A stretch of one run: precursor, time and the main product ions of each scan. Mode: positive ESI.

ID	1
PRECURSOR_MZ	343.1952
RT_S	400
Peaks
149.1338 ... 221;
173.0490 ... 208;
182.0792 ... 204;
187.0014 ... 195;
187.0776 ... 272;
213.1225 ... 272;
217.9836 ... 174;
227.1409 ... 157;
247.0612 ... 166;
262.7565 ... 200;
263.1340 ... 170;
301.1407 ... 157;
341.2069 ... 999;
341.2672 ... 336

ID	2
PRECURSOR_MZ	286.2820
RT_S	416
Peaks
99.0198 ... 115;
156.0247 ... 117;
162.9753 ... 113;
171.0597 ... 110;
171.0805 ... 110;
207.0994 ... 101;
228.1525 ... 108;
236.1012 ... 115;
245.1228 ... 139;
245.1951 ... 117;
251.0871 ... 134;
280.7993 ... 108;
284.2957 ... 150;
284.3316 ... 999

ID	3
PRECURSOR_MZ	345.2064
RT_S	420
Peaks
98.1011 ... 440;
149.1355 ... 250;
185.1254 ... 304;
193.1540 ... 250;
201.0285 ... 239;
203.1329 ... 293;
235.1328 ... 261;
238.7900 ... 277;
265.0643 ... 293;
270.3077 ... 244;
281.2487 ... 271;
283.1915 ... 320;
286.9981 ... 282;
343.2245 ... 999

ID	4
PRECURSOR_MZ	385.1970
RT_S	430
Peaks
177.0867 ... 142;
178.0964 ... 95;
218.1259 ... 108;
257.1525 ... 450;
258.1535 ... 180;
261.1473 ... 73;
297.1795 ... 101;
298.1904 ... 999;
299.1941 ... 297;
315.1929 ... 170;
339.1954 ... 185;
340.1966 ... 74;
367.2292 ... 73;
383.2425 ... 64

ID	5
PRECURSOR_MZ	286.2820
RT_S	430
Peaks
117.0709 ... 242;
127.1504 ... 242;
131.0913 ... 318;
175.1147 ... 297;
184.2116 ... 247;
185.1364 ... 209;
198.1305 ... 231;
199.1541 ... 280;
211.0966 ... 225;
213.1252 ... 242;
223.1475 ... 220;
241.1545 ... 346;
269.2998 ... 280;
284.3322 ... 999

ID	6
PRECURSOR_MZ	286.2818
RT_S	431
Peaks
131.0822 ... 242;
159.1219 ... 305;
161.1060 ... 344;
166.8645 ... 312;
169.1004 ... 280;
171.1169 ... 312;
196.8972 ... 261;
213.1629 ... 242;
220.9371 ... 560;
223.2024 ... 299;
237.9177 ... 261;
240.1389 ... 261;
284.2967 ... 363;
284.3330 ... 999

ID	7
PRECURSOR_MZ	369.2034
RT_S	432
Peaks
118.0719 ... 288;
167.0830 ... 308;
232.9534 ... 288;
244.1517 ... 268;
259.0187 ... 342;
259.1276 ... 422;
262.8856 ... 355;
303.1575 ... 288;
321.1342 ... 295;
321.2447 ... 355;
323.1198 ... 268;
346.2169 ... 315;
367.2223 ... 999;
367.2892 ... 342

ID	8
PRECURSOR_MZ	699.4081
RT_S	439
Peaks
218.1263 ... 101;
234.1615 ... 130;
235.1323 ... 164;
259.1337 ... 108;
273.1445 ... 325;
275.1628 ... 437;
291.1557 ... 113;
315.1923 ... 114;
337.2331 ... 166;
343.2245 ... 90;
361.2351 ... 999;
362.2358 ... 205;
385.2328 ... 821;
386.2366 ... 232

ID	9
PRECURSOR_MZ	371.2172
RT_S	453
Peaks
151.0054 ... 217;
209.0434 ... 213;
220.9372 ... 329;
225.0138 ... 217;
226.9551 ... 213;
237.1482 ... 227;
245.1822 ... 217;
273.1533 ... 227;
275.0641 ... 241;
300.2166 ... 296;
302.0882 ... 241;
367.2356 ... 287;
368.3795 ... 338;
369.2374 ... 999

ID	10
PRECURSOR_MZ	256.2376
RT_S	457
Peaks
95.0877 ... 905;
103.0782 ... 843;
131.0868 ... 859;
134.1044 ... 749;
136.9513 ... 749;
141.0780 ... 999;
141.8353 ... 765;
144.0955 ... 797;
164.8939 ... 859;
193.1101 ... 874;
193.2428 ... 890;
200.1017 ... 797;
212.1475 ... 890;
247.1584 ... 874

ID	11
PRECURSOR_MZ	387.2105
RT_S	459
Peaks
141.0689 ... 111;
219.1004 ... 142;
220.1012 ... 100;
220.1455 ... 116;
223.1386 ... 99;
259.1683 ... 504;
260.1693 ... 138;
299.2003 ... 180;
300.2055 ... 999;
301.2068 ... 120;
317.2108 ... 122;
341.2045 ... 136;
342.2115 ... 100;
369.2389 ... 124

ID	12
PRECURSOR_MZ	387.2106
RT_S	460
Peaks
213.1255 ... 125;
217.1230 ... 115;
219.0984 ... 139;
258.1581 ... 181;
259.1668 ... 279;
260.1705 ... 144;
263.1646 ... 119;
300.2064 ... 661;
301.2134 ... 127;
329.2101 ... 237;
341.2097 ... 999;
342.2131 ... 263;
369.2439 ... 235;
385.2396 ... 118

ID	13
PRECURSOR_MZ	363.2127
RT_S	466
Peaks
129.0675 ... 96;
233.1479 ... 76;
234.1589 ... 999;
235.1609 ... 133;
236.1664 ... 82;
247.1661 ... 86;
266.1506 ... 84;
275.1620 ... 518;
276.1638 ... 114;
301.2183 ... 92;
305.2483 ... 74;
317.2464 ... 80;
345.2406 ... 99;
361.2374 ... 111

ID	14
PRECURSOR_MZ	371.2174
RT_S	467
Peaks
126.9802 ... 266;
129.0628 ... 385;
137.1007 ... 276;
142.0774 ... 418;
157.1007 ... 314;
174.1055 ... 290;
183.1237 ... 361;
195.1176 ... 476;
196.0359 ... 266;
214.0388 ... 276;
215.1087 ... 803;
257.0919 ... 285;
353.2528 ... 385;
369.2418 ... 999

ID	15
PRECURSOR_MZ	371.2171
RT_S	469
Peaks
61.0802 ... 173;
81.9040 ... 182;
105.0721 ... 170;
109.1024 ... 185;
147.0795 ... 334;
169.0983 ... 191;
179.0852 ... 252;
189.1278 ... 307;
203.1082 ... 261;
213.1646 ... 185;
218.1573 ... 182;
308.2084 ... 179;
354.2545 ... 173;
369.2394 ... 999

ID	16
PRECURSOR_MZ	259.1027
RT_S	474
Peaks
106.0313 ... 611;
140.9163 ... 611;
151.0536 ... 588;
157.0446 ... 776;
159.1135 ... 682;
175.9153 ... 576;
181.0377 ... 552;
186.1320 ... 552;
189.1752 ... 752;
193.1141 ... 576;
197.0193 ... 599;
208.1056 ... 611;
220.1237 ... 552;
257.2580 ... 999

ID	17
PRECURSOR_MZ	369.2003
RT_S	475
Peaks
129.0724 ... 818;
143.0889 ... 854;
172.0858 ... 872;
181.1020 ... 799;
185.0868 ... 854;
189.1232 ... 926;
193.9562 ... 836;
197.0277 ... 890;
227.1251 ... 836;
325.2262 ... 818;
325.7000 ... 926;
358.2338 ... 854;
367.2343 ... 999;
367.2762 ... 854

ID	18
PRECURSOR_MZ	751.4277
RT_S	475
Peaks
178.0986 ... 49;
218.1279 ... 63;
219.1011 ... 41;
258.1638 ... 36;
259.1306 ... 522;
260.1358 ... 96;
299.1576 ... 43;
369.2400 ... 65;
370.2510 ... 68;
371.2462 ... 41;
385.2359 ... 61;
387.2504 ... 999;
388.2543 ... 342;
389.2599 ... 55

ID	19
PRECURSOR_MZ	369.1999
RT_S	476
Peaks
119.0914 ... 760;
122.1069 ... 716;
158.9677 ... 716;
169.0605 ... 731;
174.0802 ... 716;
204.1770 ... 731;
218.1263 ... 954;
221.1578 ... 999;
277.1657 ... 716;
279.9388 ... 835;
282.3276 ... 746;
321.2546 ... 716;
352.2028 ... 775;
367.2321 ... 805

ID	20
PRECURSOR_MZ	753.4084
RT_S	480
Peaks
178.0953 ... 136;
183.0372 ... 113;
204.1141 ... 104;
217.1259 ... 109;
219.0985 ... 340;
220.1028 ... 133;
226.9482 ... 165;
259.1277 ... 133;
369.2401 ... 292;
385.2315 ... 151;
387.2494 ... 999;
388.2519 ... 193;
411.2507 ... 147;
414.2665 ... 102

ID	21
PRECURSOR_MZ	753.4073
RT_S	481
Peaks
86.0859 ... 52;
167.0683 ... 69;
218.1244 ... 60;
219.1007 ... 164;
255.1705 ... 73;
258.1540 ... 66;
259.1305 ... 124;
299.1646 ... 62;
338.1921 ... 55;
369.2381 ... 92;
370.2530 ... 63;
387.2531 ... 999;
388.2546 ... 308;
435.2465 ... 59

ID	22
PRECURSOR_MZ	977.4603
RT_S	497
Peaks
191.1028 ... 358;
226.9490 ... 394;
230.1190 ... 439;
257.0748 ... 368;
272.0979 ... 328;
339.1504 ... 459;
341.1367 ... 999;
409.1986 ... 873;
421.2091 ... 403;
423.2128 ... 524;
441.1772 ... 313;
492.2416 ... 439;
559.3063 ... 414;
677.3694 ... 434

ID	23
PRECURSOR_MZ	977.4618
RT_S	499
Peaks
68.9543 ... 425;
158.9648 ... 470;
226.9514 ... 734;
229.1201 ... 419;
297.1815 ... 438;
327.1255 ... 573;
329.1731 ... 496;
341.1346 ... 999;
342.1423 ... 457;
387.2473 ... 425;
409.1926 ... 689;
465.3001 ... 445;
507.2674 ... 438;
547.2599 ... 464

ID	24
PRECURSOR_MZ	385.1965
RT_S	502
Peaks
131.0458 ... 569;
150.1020 ... 504;
161.1010 ... 486;
179.0658 ... 551;
214.1053 ... 588;
217.1198 ... 681;
219.0972 ... 747;
221.1176 ... 999;
225.1659 ... 523;
260.1313 ... 495;
261.1470 ... 532;
328.1703 ... 495;
354.3167 ... 513;
383.2730 ... 765

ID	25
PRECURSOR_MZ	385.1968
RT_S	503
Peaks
179.0678 ... 999;
190.0978 ... 491;
217.1181 ... 724;
219.0983 ... 802;
221.1086 ... 413;
233.1205 ... 628;
259.1276 ... 413;
299.1607 ... 652;
301.1813 ... 425;
328.1634 ... 425;
333.2743 ... 341;
353.7999 ... 371;
383.1943 ... 407;
383.2702 ... 425

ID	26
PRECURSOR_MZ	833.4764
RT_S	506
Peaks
91.0033 ... 969;
111.0781 ... 776;
135.1131 ... 805;
171.1221 ... 760;
210.2070 ... 745;
216.9328 ... 760;
226.9538 ... 999;
249.1202 ... 760;
416.8555 ... 745;
494.5674 ... 954;
617.4660 ... 924;
636.3879 ... 716;
754.1174 ... 731;
831.4841 ... 865

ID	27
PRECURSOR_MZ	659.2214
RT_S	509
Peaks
220.9393 ... 799;
226.9502 ... 999;
263.1494 ... 716;
265.0767 ... 783;
291.2130 ... 816;
301.1677 ... 733;
319.2283 ... 833;
320.8781 ... 716;
429.3209 ... 716;
438.2559 ... 749;
453.1982 ... 799;
577.0738 ... 916;
656.4651 ... 716;
657.3713 ... 933

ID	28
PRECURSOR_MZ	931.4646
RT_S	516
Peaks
226.9525 ... 627;
295.1289 ... 606;
314.1834 ... 563;
330.8522 ... 563;
353.1676 ... 542;
367.2189 ... 776;
445.2256 ... 574;
463.2378 ... 999;
464.2581 ... 829;
472.8508 ... 553;
563.2850 ... 574;
927.5200 ... 723;
928.5455 ... 797;
929.5334 ... 553

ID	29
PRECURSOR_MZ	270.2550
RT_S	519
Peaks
95.0828 ... 755;
105.0766 ... 816;
137.0920 ... 816;
158.9573 ... 734;
161.0135 ... 958;
191.0645 ... 836;
195.9053 ... 857;
223.2122 ... 816;
230.9329 ... 714;
231.8440 ... 897;
232.9208 ... 999;
233.0666 ... 938;
260.9348 ... 979

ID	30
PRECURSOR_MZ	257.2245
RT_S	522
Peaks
97.0639 ... 581;
97.0986 ... 837;
103.0740 ... 999;
107.0845 ... 569;
108.8980 ... 697;
123.1221 ... 929;
139.1234 ... 593;
145.1272 ... 546;
173.1546 ... 593;
177.1665 ... 697;
181.1602 ... 615;
184.0874 ... 546;
187.1738 ... 627;
239.1560 ... 615

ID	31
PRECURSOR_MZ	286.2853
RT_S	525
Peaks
95.9324 ... 229;
114.1384 ... 202;
144.0984 ... 229;
156.9815 ... 197;
169.0337 ... 183;
177.7980 ... 183;
202.8953 ... 234;
217.0445 ... 188;
217.1149 ... 197;
220.9368 ... 307;
269.3078 ... 202;
284.2943 ... 999;
284.7307 ... 160

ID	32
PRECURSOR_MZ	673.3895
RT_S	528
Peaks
219.1366 ... 722;
221.1441 ... 999;
231.0197 ... 753;
286.1188 ... 830;
337.1205 ... 815;
344.7920 ... 953;
363.1303 ... 799;
386.2491 ... 738;
388.7324 ... 799;
430.9174 ... 753;
432.8323 ... 769;
441.2934 ... 738;
670.4484 ... 799;
671.3470 ... 861

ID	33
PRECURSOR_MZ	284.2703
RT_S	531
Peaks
116.1175 ... 818;
130.1276 ... 835;
157.1381 ... 763;
163.1586 ... 926;
173.9190 ... 708;
213.1514 ... 708;
216.2711 ... 835;
220.9016 ... 799;
229.1635 ... 708;
242.9033 ... 745;
244.9825 ... 763;
257.1229 ... 999;
282.1777 ... 980;
282.2880 ... 763

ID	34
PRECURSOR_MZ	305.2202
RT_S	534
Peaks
93.0752 ... 286;
107.0879 ... 528;
119.0837 ... 511;
135.1177 ... 415;
147.1179 ... 466;
163.1458 ... 292;
175.1085 ... 477;
175.1466 ... 393;
177.1244 ... 466;
213.1657 ... 410;
235.1693 ... 337;
241.1984 ... 376;
259.2040 ... 999;
263.2007 ... 483

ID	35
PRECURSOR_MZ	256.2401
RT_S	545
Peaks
135.1235 ... 766;
149.1319 ... 732;
179.2263 ... 749;
180.9753 ... 999;
189.1687 ... 749;
197.1133 ... 749;
209.1938 ... 799;
211.2277 ... 782;
219.1228 ... 865;
226.1143 ... 699;
227.2347 ... 732;
236.0135 ... 716;
238.2559 ... 699;
254.1177 ... 849

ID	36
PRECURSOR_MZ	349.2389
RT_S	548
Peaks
111.1151 ... 925;
160.1324 ... 999;
163.1469 ... 833;
186.1028 ... 999;
189.1062 ... 888;
227.9826 ... 758;
257.1532 ... 925;
264.8489 ... 722;
267.1595 ... 722;
282.9018 ... 722;
292.7079 ... 870;
346.2440 ... 796;
347.1974 ... 796;
347.2630 ... 833

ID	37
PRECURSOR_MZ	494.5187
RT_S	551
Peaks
226.9498 ... 955;
229.0751 ... 301;
242.2876 ... 389;
265.1702 ... 367;
288.9225 ... 999;
327.2123 ... 352;
362.0952 ... 286;
362.9406 ... 338;
381.2924 ... 323;
385.2191 ... 352;
413.2175 ... 374;
465.3419 ... 301;
492.1895 ... 286;
492.5414 ... 404

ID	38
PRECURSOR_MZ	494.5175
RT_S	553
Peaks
107.0443 ... 474;
133.9700 ... 555;
158.9606 ... 464;
185.1326 ... 454;
220.9342 ... 474;
226.9573 ... 999;
356.9113 ... 515;
357.1525 ... 838;
362.9223 ... 636;
379.0242 ... 444;
422.3070 ... 454;
424.8941 ... 515;
425.1414 ... 454;
492.5457 ... 596

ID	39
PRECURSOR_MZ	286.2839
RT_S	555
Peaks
127.1452 ... 117;
141.9601 ... 161;
161.1304 ... 161;
220.9320 ... 237;
229.0419 ... 111;
238.9089 ... 134;
253.2566 ... 123;
257.0006 ... 105;
262.1427 ... 128;
269.3077 ... 137;
275.1449 ... 120;
284.1891 ... 108;
284.2950 ... 999;
284.7327 ... 105

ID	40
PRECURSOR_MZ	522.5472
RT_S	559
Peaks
88.9419 ... 999;
182.9031 ... 684;
208.9097 ... 736;
220.9004 ... 736;
228.1333 ... 701;
288.9283 ... 771;
318.9362 ... 736;
338.2421 ... 719;
365.1989 ... 771;
405.2393 ... 789;
480.2813 ... 859;
481.2848 ... 736;
519.4133 ... 719;
520.9790 ... 929

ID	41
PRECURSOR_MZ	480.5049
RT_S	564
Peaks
196.9602 ... 562;
229.0838 ... 718;
328.1375 ... 562;
346.9445 ... 999;
371.1662 ... 624;
378.9309 ... 562;
403.2426 ... 609;
422.1553 ... 577;
432.2932 ... 811;
437.0682 ... 718;
455.1729 ... 624;
462.0976 ... 671;
465.2726 ... 687;
474.5289 ... 874

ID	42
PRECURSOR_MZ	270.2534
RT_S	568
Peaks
117.9607 ... 666;
124.9332 ... 633;
137.0991 ... 749;
157.9756 ... 583;
158.9600 ... 666;
204.2617 ... 599;
209.1824 ... 999;
210.0063 ... 866;
229.2189 ... 816;
262.1032 ... 749

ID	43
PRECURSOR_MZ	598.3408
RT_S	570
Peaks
158.9627 ... 639;
164.9385 ... 780;
177.1150 ... 749;
235.1312 ... 811;
288.9310 ... 780;
354.2502 ... 999;
362.9240 ... 842;
498.9032 ... 920;
560.3826 ... 811;
562.8629 ... 624;
587.3989 ... 780;
587.9247 ... 905;
588.4072 ... 687;
595.9117 ... 624

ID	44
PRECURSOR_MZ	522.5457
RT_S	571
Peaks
184.8889 ... 877;
192.1035 ... 771;
236.1212 ... 842;
292.2250 ... 754;
309.2980 ... 806;
321.8683 ... 719;
336.1080 ... 877;
354.8989 ... 894;
401.8493 ... 736;
433.2371 ... 894;
453.9088 ... 912;
485.7955 ... 999;
497.7712 ... 842;
520.5751 ... 929

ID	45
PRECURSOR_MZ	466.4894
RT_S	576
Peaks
128.9531 ... 999;
199.9089 ... 874;
226.9514 ... 785;
265.9578 ... 785;
327.9969 ... 802;
332.8183 ... 802;
352.3395 ... 856;
362.7159 ... 821;
384.8218 ... 821;
391.3878 ... 785;
437.1972 ... 838;
444.2819 ... 999;
448.1868 ... 767;
460.2131 ... 767

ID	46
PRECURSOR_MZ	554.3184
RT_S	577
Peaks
173.0477 ... 626;
173.1576 ... 710;
226.9491 ... 506;
324.3534 ... 566;
351.1532 ... 602;
354.8881 ... 470;
489.1349 ... 626;
531.6840 ... 614;
543.3693 ... 951;
550.6339 ... 518;
551.3470 ... 795;
551.6286 ... 566;
551.9022 ... 999;
552.6668 ... 542

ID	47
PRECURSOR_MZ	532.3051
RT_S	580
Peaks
177.1104 ... 999;
217.0201 ... 543;
226.9543 ... 902;
227.9554 ... 521;
244.1447 ... 684;
471.8076 ... 543;
496.3130 ... 598;
510.1592 ... 652;
521.3594 ... 576;
521.8636 ... 760;
529.2741 ... 543;
529.3726 ... 760;
529.5556 ... 619;
529.8688 ... 630

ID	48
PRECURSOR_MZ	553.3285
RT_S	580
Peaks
132.0357 ... 343;
191.0052 ... 321;
277.1524 ... 343;
288.9322 ... 300;
397.2565 ... 314;
483.8996 ... 343;
508.1791 ... 300;
518.8430 ... 392;
522.5798 ... 335;
544.4003 ... 385;
550.6357 ... 821;
551.3259 ... 307;
551.5187 ... 285;
551.6294 ... 999

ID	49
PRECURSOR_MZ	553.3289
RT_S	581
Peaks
131.0885 ... 340;
214.1568 ... 360;
231.1943 ... 354;
297.1614 ... 354;
344.2335 ... 326;
417.2482 ... 435;
484.1927 ... 367;
528.9672 ... 354;
531.6844 ... 381;
545.9518 ... 415;
550.3569 ... 354;
550.6296 ... 999;
550.9052 ... 483;
551.6268 ... 653

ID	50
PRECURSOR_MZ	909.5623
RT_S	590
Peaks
95.8882 ... 420;
184.8944 ... 521;
226.9546 ... 999;
227.9559 ... 412;
281.1145 ... 445;
314.1779 ... 529;
333.2251 ... 479;
362.9242 ... 470;
430.9101 ... 772;
566.8915 ... 412;
635.8677 ... 512;
753.7146 ... 412;
804.3926 ... 403;
906.8463 ... 529

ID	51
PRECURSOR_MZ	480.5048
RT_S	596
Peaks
154.9691 ... 347;
189.0242 ... 322;
228.2712 ... 339;
229.2674 ... 406;
242.2881 ... 330;
258.8472 ... 406;
293.8597 ... 355;
320.7042 ... 305;
337.2249 ... 432;
394.7961 ... 372;
413.2661 ... 999;
462.8589 ... 389;
464.4999 ... 313;
477.2545 ... 389

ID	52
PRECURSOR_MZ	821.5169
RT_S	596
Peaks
109.0982 ... 620;
226.9527 ... 999;
294.9317 ... 681;
313.2189 ... 726;
330.9077 ... 590;
349.1604 ... 605;
363.9218 ... 590;
373.1159 ... 620;
398.8033 ... 636;
429.2307 ... 817;
434.3183 ... 681;
520.3697 ... 636;
581.9143 ... 636;
819.4910 ... 636

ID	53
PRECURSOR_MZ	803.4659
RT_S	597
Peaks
102.0617 ... 81;
171.0074 ... 75;
226.9529 ... 359;
281.9522 ... 72;
287.1649 ... 75;
301.1443 ... 129;
329.2339 ... 66;
373.1543 ... 71;
413.2663 ... 999;
414.2715 ... 316;
573.4302 ... 68;
603.7979 ... 69;
669.6150 ... 71;
672.6357 ... 82

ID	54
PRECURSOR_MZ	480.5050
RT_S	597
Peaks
126.8282 ... 220;
135.0515 ... 200;
226.9536 ... 255;
235.1425 ... 255;
242.2849 ... 205;
243.9405 ... 195;
247.1647 ... 230;
254.2915 ... 230;
286.0150 ... 210;
355.2569 ... 250;
391.0197 ... 240;
413.2679 ... 999;
414.2687 ... 310;
433.7277 ... 200

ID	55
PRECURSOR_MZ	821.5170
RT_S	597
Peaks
184.0636 ... 561;
193.0773 ... 500;
193.1243 ... 489;
226.9522 ... 999;
243.9438 ... 459;
332.2432 ... 540;
408.8981 ... 459;
430.9156 ... 663;
493.3257 ... 469;
620.5385 ... 571;
679.3478 ... 530;
776.8174 ... 479;
786.5363 ... 479;
819.5034 ... 489

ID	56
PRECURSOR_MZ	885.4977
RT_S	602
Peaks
189.0157 ... 15;
226.9505 ... 16;
301.1447 ... 34;
413.2670 ... 341;
414.2696 ... 85;
415.2698 ... 22;
494.5667 ... 78;
495.3007 ... 999;
495.5678 ... 25;
496.3040 ... 319;
497.3059 ... 50;
498.9014 ... 15;
513.3072 ... 16;
536.3261 ... 13

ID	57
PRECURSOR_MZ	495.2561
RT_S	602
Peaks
203.1081 ... 807;
226.9576 ... 602;
240.9693 ... 653;
314.1760 ... 704;
362.9241 ... 832;
381.1052 ... 602;
393.4432 ... 627;
413.2613 ... 999;
415.2702 ... 627;
423.1716 ... 653;
430.9184 ... 884;
487.7464 ... 781;
489.1536 ... 666;
493.0075 ... 615

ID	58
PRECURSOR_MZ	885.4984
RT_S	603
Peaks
158.9647 ... 21;
301.1416 ... 23;
413.2655 ... 392;
414.2696 ... 99;
493.5513 ... 24;
494.5648 ... 127;
495.2999 ... 999;
495.5679 ... 78;
496.3028 ... 299;
496.5688 ... 30;
497.3068 ... 91;
498.2360 ... 27;
498.9038 ... 20;
513.3122 ... 22

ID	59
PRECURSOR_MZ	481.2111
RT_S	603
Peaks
171.0056 ... 17;
185.9771 ... 21;
189.0183 ... 23;
227.1141 ... 18;
301.1413 ... 20;
345.9462 ... 16;
413.2663 ... 999;
413.3541 ... 20;
414.2699 ... 293;
415.2685 ... 62;
416.2632 ... 17;
431.2783 ... 17;
454.2917 ... 52;
481.2108 ... 20

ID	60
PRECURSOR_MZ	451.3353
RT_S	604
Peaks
135.1093 ... 15;
171.0092 ... 13;
189.0185 ... 14;
216.7810 ... 10;
227.9546 ... 11;
251.0717 ... 11;
274.1242 ... 12;
299.9648 ... 12;
301.1391 ... 45;
302.1447 ... 13;
320.8632 ... 11;
413.2668 ... 999;
414.2708 ... 160;
431.2625 ... 19

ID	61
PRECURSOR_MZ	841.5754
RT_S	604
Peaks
154.0582 ... 60;
171.0057 ... 106;
226.9513 ... 250;
301.1420 ... 138;
362.9245 ... 93;
413.2671 ... 999;
413.3199 ... 92;
414.2681 ... 430;
415.2720 ... 93;
451.3747 ... 774;
452.3805 ... 207;
508.9290 ... 62;
566.8839 ... 126;
634.8790 ... 90

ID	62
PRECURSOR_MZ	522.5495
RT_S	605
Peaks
124.9284 ... 314;
184.8873 ... 378;
235.1378 ... 295;
240.9046 ... 365;
301.1549 ... 346;
413.2678 ... 999;
414.2757 ... 467;
448.9094 ... 275;
451.3709 ... 358;
452.3855 ... 538;
469.7532 ... 288;
474.0194 ... 333;
505.3934 ... 288;
520.5787 ... 365

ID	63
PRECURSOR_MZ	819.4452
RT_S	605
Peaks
131.0875 ... 28;
184.0663 ... 31;
362.9193 ... 49;
413.2650 ... 236;
414.2674 ... 58;
416.2783 ... 35;
427.2881 ... 126;
428.2846 ... 79;
429.2401 ... 999;
430.2435 ... 248;
430.9146 ... 52;
431.2378 ... 222;
432.2465 ... 73;
816.5765 ... 39

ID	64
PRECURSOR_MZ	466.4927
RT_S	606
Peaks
145.1011 ... 492;
216.9919 ... 534;
243.2946 ... 698;
260.8571 ... 712;
270.3126 ... 506;
278.0088 ... 520;
287.1265 ... 602;
411.1382 ... 547;
413.2592 ... 602;
425.2740 ... 999;
427.2869 ... 972;
444.2418 ... 670

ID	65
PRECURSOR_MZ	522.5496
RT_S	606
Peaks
166.0872 ... 262;
184.8850 ... 242;
225.2588 ... 203;
252.8703 ... 203;
273.1466 ... 213;
320.8635 ... 222;
326.9941 ... 193;
413.2679 ... 999;
414.2672 ... 193;
451.3721 ... 242;
453.1986 ... 222;
519.5622 ... 351;
520.5800 ... 445;
520.9439 ... 213

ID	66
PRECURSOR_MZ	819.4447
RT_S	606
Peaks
158.9672 ... 71;
226.9538 ... 77;
301.1456 ... 91;
315.1538 ... 56;
362.9316 ... 75;
413.2646 ... 374;
414.2691 ... 67;
426.2664 ... 55;
427.2791 ... 203;
428.2841 ... 145;
429.2409 ... 999;
430.2435 ... 309;
430.9153 ... 92;
431.2413 ... 148

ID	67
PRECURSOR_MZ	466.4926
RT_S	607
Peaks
90.9815 ... 602;
215.2633 ... 666;
226.9427 ... 448;
242.2804 ... 576;
264.9257 ... 487;
288.9335 ... 576;
298.3199 ... 512;
327.2392 ... 615;
329.2616 ... 615;
350.1340 ... 589;
362.6802 ... 679;
427.2767 ... 999;
427.7236 ... 474

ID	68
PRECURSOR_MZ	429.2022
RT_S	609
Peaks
102.0494 ... 68;
109.1001 ... 65;
127.1120 ... 68;
146.0282 ... 75;
158.9628 ... 75;
195.0181 ... 87;
226.9516 ... 999;
254.9018 ... 69;
269.1402 ... 87;
351.1779 ... 69;
354.2010 ... 85;
426.3633 ... 75;
426.6757 ... 91;
427.2824 ... 827

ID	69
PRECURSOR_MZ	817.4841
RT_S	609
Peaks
301.1409 ... 177;
413.2656 ... 999;
414.2716 ... 392;
425.2620 ... 169;
427.2814 ... 725;
428.2871 ... 318;
429.2418 ... 973;
430.2441 ... 251;
431.2372 ... 139;
535.2771 ... 381;
536.2739 ... 305;
813.5763 ... 112;
814.5770 ... 330;
815.5681 ... 149

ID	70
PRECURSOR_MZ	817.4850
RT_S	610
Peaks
171.0062 ... 81;
301.1421 ... 146;
413.2671 ... 999;
414.2701 ... 307;
427.2821 ... 862;
428.2867 ... 224;
429.2393 ... 703;
430.2452 ... 328;
431.2446 ... 78;
535.2669 ... 388;
536.2742 ... 122;
813.5708 ... 118;
814.5714 ... 233;
815.5839 ... 98

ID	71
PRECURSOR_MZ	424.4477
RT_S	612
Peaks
45.0118 ... 999;
159.1330 ... 832;
185.2131 ... 777;
228.2367 ... 999;
238.1212 ... 888;
269.0062 ... 740;
288.9271 ... 851;
332.6866 ... 814;
347.8595 ... 962;
355.1564 ... 851;
360.2104 ... 795;
360.8263 ... 795;
385.1850 ... 888;
385.2306 ... 795

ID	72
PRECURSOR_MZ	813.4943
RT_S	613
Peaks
226.9516 ... 38;
301.1381 ... 43;
413.2677 ... 999;
414.2663 ... 135;
424.4904 ... 90;
425.4899 ... 57;
427.2829 ... 693;
428.2854 ... 167;
429.2393 ... 59;
430.9160 ... 39;
534.2672 ... 140;
535.2710 ... 367;
536.2744 ... 130;
537.2734 ... 41

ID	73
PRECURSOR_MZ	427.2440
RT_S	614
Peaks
158.9634 ... 233;
173.1172 ... 130;
226.9515 ... 999;
310.8414 ... 110;
312.9534 ... 130;
316.1543 ... 113;
322.8836 ... 127;
357.1467 ... 113;
384.3086 ... 120;
385.1798 ... 220;
424.4857 ... 774;
425.2842 ... 179;
425.4606 ... 208;
425.4931 ... 203

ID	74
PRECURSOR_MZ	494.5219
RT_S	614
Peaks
99.0048 ... 305;
158.9604 ... 458;
218.9308 ... 441;
226.9536 ... 734;
270.3135 ... 476;
277.1900 ... 300;
289.9251 ... 270;
315.1679 ... 282;
389.1176 ... 282;
413.2588 ... 634;
427.2839 ... 999;
428.2749 ... 405;
453.7876 ... 259;
492.5514 ... 916

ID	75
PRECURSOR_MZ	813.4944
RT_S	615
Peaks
226.9526 ... 137;
332.2105 ... 76;
362.9263 ... 81;
413.2658 ... 999;
414.2704 ... 110;
424.4893 ... 98;
426.2698 ... 70;
427.2801 ... 805;
428.2832 ... 141;
429.2375 ... 102;
534.2607 ... 133;
535.2684 ... 603;
536.2752 ... 276;
537.2789 ... 155

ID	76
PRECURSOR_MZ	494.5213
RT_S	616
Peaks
203.7719 ... 204;
226.9487 ... 999;
242.2835 ... 208;
278.9979 ... 208;
362.2322 ... 200;
362.9232 ... 204;
413.2679 ... 415;
414.2658 ... 296;
417.2402 ... 219;
424.8918 ... 269;
427.2802 ... 599;
428.2850 ... 327;
429.2409 ... 269;
492.5490 ... 392

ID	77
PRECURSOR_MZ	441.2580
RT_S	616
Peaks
214.2509 ... 551;
226.9549 ... 427;
231.0560 ... 520;
260.8953 ... 479;
262.9111 ... 510;
306.9046 ... 624;
323.9924 ... 500;
334.0767 ... 489;
371.1576 ... 999;
399.7869 ... 468;
438.2890 ... 510;
438.4598 ... 437;
438.5145 ... 468;
439.2794 ... 729

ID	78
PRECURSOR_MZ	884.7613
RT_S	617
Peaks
135.0558 ... 99;
158.9659 ... 116;
226.9540 ... 253;
391.8772 ... 110;
413.2687 ... 185;
427.2740 ... 131;
466.5320 ... 124;
473.9362 ... 107;
480.5497 ... 127;
494.5660 ... 999;
495.2996 ... 259;
495.5645 ... 320;
657.4632 ... 91;
881.5928 ... 110

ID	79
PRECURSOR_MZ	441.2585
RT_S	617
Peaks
189.0122 ... 218;
224.9928 ... 227;
226.9521 ... 388;
232.1433 ... 205;
236.9091 ... 236;
306.9314 ... 227;
308.8890 ... 209;
342.2513 ... 240;
371.1318 ... 214;
371.1607 ... 541;
372.1612 ... 314;
438.7726 ... 209;
439.2807 ... 999;
439.4940 ... 253

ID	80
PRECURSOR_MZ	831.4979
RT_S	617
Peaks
226.9511 ... 109;
301.1417 ... 176;
362.9314 ... 46;
413.2668 ... 999;
414.2706 ... 210;
415.2754 ... 56;
427.2801 ... 79;
428.2841 ... 56;
429.2412 ... 86;
439.2809 ... 135;
440.2853 ... 64;
441.2974 ... 830;
442.3024 ... 276;
443.3004 ... 62

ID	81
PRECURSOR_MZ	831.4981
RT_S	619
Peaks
226.9535 ... 78;
301.1397 ... 66;
413.2671 ... 999;
414.2688 ... 244;
415.2719 ... 44;
427.2821 ... 304;
428.2895 ... 90;
429.2410 ... 52;
430.9138 ... 38;
439.2818 ... 86;
440.2849 ... 50;
441.2962 ... 681;
442.2988 ... 175;
443.3044 ... 57

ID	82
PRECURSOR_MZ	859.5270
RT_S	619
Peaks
226.9456 ... 112;
348.1595 ... 83;
368.9060 ... 89;
420.2379 ... 83;
439.2754 ... 281;
440.2895 ... 85;
441.2957 ... 999;
442.2990 ... 228;
443.3041 ... 94;
444.3091 ... 98;
457.2826 ... 85;
459.1955 ... 94;
466.5362 ... 468;
469.5535 ... 111

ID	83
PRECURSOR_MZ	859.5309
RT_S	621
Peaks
226.9509 ... 240;
252.8714 ... 91;
318.8742 ... 102;
320.8687 ... 100;
410.4734 ... 88;
439.2832 ... 139;
440.2832 ... 74;
441.2997 ... 999;
442.2409 ... 71;
442.2991 ... 417;
443.3033 ... 79;
466.5354 ... 283;
467.5445 ... 205;
822.6808 ... 77

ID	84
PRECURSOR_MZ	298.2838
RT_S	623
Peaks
141.1283 ... 365;
159.9659 ... 397;
168.9770 ... 317;
173.0571 ... 278;
184.8903 ... 999;
238.0624 ... 476;
252.8761 ... 373;
272.2234 ... 412;
273.1401 ... 301;
282.9978 ... 373;
291.0851 ... 357;
296.2852 ... 294;
296.6827 ... 278

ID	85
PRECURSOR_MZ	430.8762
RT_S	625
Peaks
158.9640 ... 424;
186.0858 ... 95;
226.9527 ... 999;
227.9577 ... 147;
230.2164 ... 78;
286.2776 ... 82;
320.8739 ... 84;
343.8475 ... 105;
362.9264 ... 122;
379.2661 ... 84;
393.8105 ... 101;
428.2878 ... 138;
429.1855 ... 80;
429.2828 ... 136

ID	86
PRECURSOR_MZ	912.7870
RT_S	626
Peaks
226.9524 ... 186;
338.2839 ... 57;
362.9269 ... 93;
430.9141 ... 63;
431.0012 ... 56;
439.1567 ... 65;
472.8851 ... 57;
494.5672 ... 999;
495.5691 ... 481;
496.5724 ... 115;
522.5934 ... 73;
726.6869 ... 57;
909.6423 ... 109;
910.6404 ... 62

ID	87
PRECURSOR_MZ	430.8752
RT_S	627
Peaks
158.9641 ... 244;
181.1705 ... 93;
184.8853 ... 78;
219.0458 ... 84;
226.9539 ... 999;
294.2168 ... 86;
294.9263 ... 84;
311.2909 ... 97;
320.2541 ... 105;
320.8711 ... 97;
346.1280 ... 84;
362.9391 ... 88;
363.2412 ... 88;
428.2841 ... 288

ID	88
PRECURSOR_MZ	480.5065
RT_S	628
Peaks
171.0058 ... 25;
228.2643 ... 23;
254.2885 ... 42;
296.8953 ... 24;
383.1317 ... 30;
397.1385 ... 22;
413.2656 ... 33;
414.2835 ... 21;
439.2826 ... 114;
441.2987 ... 999;
442.3025 ... 189;
443.3032 ... 39;
447.7889 ... 24;
478.5204 ... 30

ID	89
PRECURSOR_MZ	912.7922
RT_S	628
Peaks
226.9527 ... 267;
242.9256 ... 72;
356.9168 ... 64;
430.9077 ... 131;
441.2970 ... 67;
492.5443 ... 99;
494.5658 ... 999;
495.5648 ... 421;
495.8484 ... 57;
496.5627 ... 95;
537.1225 ... 60;
681.8503 ... 64;
909.6357 ... 82;
910.6893 ... 66

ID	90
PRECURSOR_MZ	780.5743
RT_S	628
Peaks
216.9218 ... 57;
226.9547 ... 272;
315.1495 ... 61;
320.8694 ... 86;
362.3415 ... 76;
362.9172 ... 99;
439.2859 ... 146;
441.2987 ... 999;
442.3015 ... 401;
442.8690 ... 56;
443.3022 ... 91;
547.4555 ... 57;
777.5695 ... 94;
778.5867 ... 70

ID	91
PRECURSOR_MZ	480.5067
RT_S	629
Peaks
228.2687 ... 32;
254.1393 ... 31;
254.2852 ... 33;
270.3160 ... 43;
379.2893 ... 32;
413.2632 ... 41;
432.3490 ... 34;
439.2824 ... 31;
441.2968 ... 999;
442.0680 ... 32;
442.3013 ... 336;
443.3020 ... 41;
458.2664 ... 34;
464.2107 ... 39

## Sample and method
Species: Cyanobacteria
MS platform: maXis
Preparation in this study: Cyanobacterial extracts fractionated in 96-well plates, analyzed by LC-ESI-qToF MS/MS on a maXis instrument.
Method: LC-ESI-qToF MS/MS, maXis
Title: Cyanobacteria
